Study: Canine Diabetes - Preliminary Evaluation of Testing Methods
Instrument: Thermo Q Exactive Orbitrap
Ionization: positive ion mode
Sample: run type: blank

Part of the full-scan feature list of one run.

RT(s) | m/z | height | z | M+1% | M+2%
765 | 92.503 | 2.2e5 | - | - | -
765 | 520.339 | 1.2e5 | - | - | -
765 | 216.085 | 8.4e4 | - | - | -
765 | 390.135 | 6.6e4 | - | - | -
766 | 197.153 | 1.8e5 | 1 | 16 | -
766 | 228.612 | 1.4e5 | - | - | -
766 | 433.162 | 1.0e5 | - | - | -
766 | 225.148 | 9.9e4 | - | - | -
766 | 187.585 | 7.8e4 | - | - | -
766 | 460.269 | 7.5e4 | - | - | -
766 | 415.211 | 1.2e5 | - | - | -
766 | 432.236 | 9.0e4 | - | - | -
766 | 112.049 | 7.3e4 | - | - | -
766 | 84.058 | 6.9e4 | - | - | -
766 | 437.192 | 2.7e5 | 1 | 29 | -
766 | 92.503 | 1.7e5 | - | - | -
766 | 219.137 | 1.9e5 | 2 | 25 | -
767 | 281.247 | 2.6e5 | 1 | 20 | -
767 | 228.124 | 1.5e5 | 2 | 30 | -
767 | 299.257 | 3.2e5 | 1 | 16 | -
767 | 112.050 | 7.2e4 | - | - | -
767 | 197.536 | 1.9e5 | - | - | -
767 | 111.051 | 1.8e5 | - | - | -
767 | 219.174 | 1.5e5 | - | - | -
767 | 88.509 | 1.2e5 | - | - | -
767 | 92.006 | 8.1e4 | - | - | -
767 | 102.061 | 1.5e5 | - | - | -
767 | 218.050 | 1.1e5 | 2 | 32 | -
767 | 528.410 | 6.5e4 | - | - | -
768 | 84.064 | 4.5e5 | - | - | -
768 | 198.037 | 6.9e4 | - | - | -
768 | 92.503 | 2.1e5 | - | - | -
768 | 90.009 | 1.2e5 | - | - | -
768 | 91.005 | 9.9e4 | - | - | -
769 | 91.008 | 2.2e5 | - | - | -
769 | 183.174 | 1.3e5 | - | - | -
770 | 84.058 | 6.7e4 | - | - | -
770 | 484.384 | 1.3e5 | 1 | 29 | -
770 | 112.049 | 7.0e4 | - | - | -
770 | 111.051 | 1.8e5 | - | - | -
